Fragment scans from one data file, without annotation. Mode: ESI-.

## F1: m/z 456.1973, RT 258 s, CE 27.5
[61.988,100] [129.976,34]

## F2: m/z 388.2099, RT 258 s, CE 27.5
[61.988,100] [69.084,3]

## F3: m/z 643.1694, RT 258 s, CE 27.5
[112.986,100] [371.220,41]

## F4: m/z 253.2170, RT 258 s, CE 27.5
[68.975,2] [69.061,2]
[253.217,100]

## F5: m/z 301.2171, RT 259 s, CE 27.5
[301.215,100]

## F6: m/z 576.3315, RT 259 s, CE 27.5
[61.988,100] [68.905,88]

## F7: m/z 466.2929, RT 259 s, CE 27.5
[269.248,100]

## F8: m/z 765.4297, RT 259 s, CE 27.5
[68.912,95] [303.233,71]
[371.220,100]

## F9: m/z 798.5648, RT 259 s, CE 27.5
[98.335,100]

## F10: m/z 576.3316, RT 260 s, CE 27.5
[61.988,100] [68.940,42]

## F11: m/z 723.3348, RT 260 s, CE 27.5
[115.921,100] [158.975,63]

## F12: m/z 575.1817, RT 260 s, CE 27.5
[112.986,100] [303.233,17]
[371.220,43]

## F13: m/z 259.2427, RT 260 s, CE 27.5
[259.243,100]

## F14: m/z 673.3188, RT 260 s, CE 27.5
[115.921,100] [158.976,52]

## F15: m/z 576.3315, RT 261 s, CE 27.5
[61.988,100] [69.168,29]
[112.986,32]

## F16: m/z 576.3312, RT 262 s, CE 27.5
[61.988,100] [112.986,76]

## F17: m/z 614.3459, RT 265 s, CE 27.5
[68.958,100]

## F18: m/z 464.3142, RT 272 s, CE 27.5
[464.315,100]

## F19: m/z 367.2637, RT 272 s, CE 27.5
[367.264,100]

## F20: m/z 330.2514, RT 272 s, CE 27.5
[330.252,100]

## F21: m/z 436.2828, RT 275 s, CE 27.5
[436.285,100]

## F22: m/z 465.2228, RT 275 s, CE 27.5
[112.986,100] [329.248,66]
[397.236,65]

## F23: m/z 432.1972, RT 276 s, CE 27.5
[61.988,100] [129.976,42]

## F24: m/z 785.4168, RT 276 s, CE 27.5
[347.220,100]

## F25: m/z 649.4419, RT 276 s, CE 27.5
[68.969,57] [279.233,100]
[347.220,54]

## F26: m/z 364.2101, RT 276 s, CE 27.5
[61.988,100] [68.923,4]
[69.012,4]

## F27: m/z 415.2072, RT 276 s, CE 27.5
[61.988,33] [69.011,13]
[112.986,82] [279.233,100]
[347.220,71]

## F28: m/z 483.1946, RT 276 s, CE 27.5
[69.009,15] [112.986,100]
[279.233,90] [347.220,69]

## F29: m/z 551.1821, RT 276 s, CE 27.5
[112.986,100] [279.232,35]
[347.220,55]

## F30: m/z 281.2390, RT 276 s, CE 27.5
[68.967,5] [281.241,100]
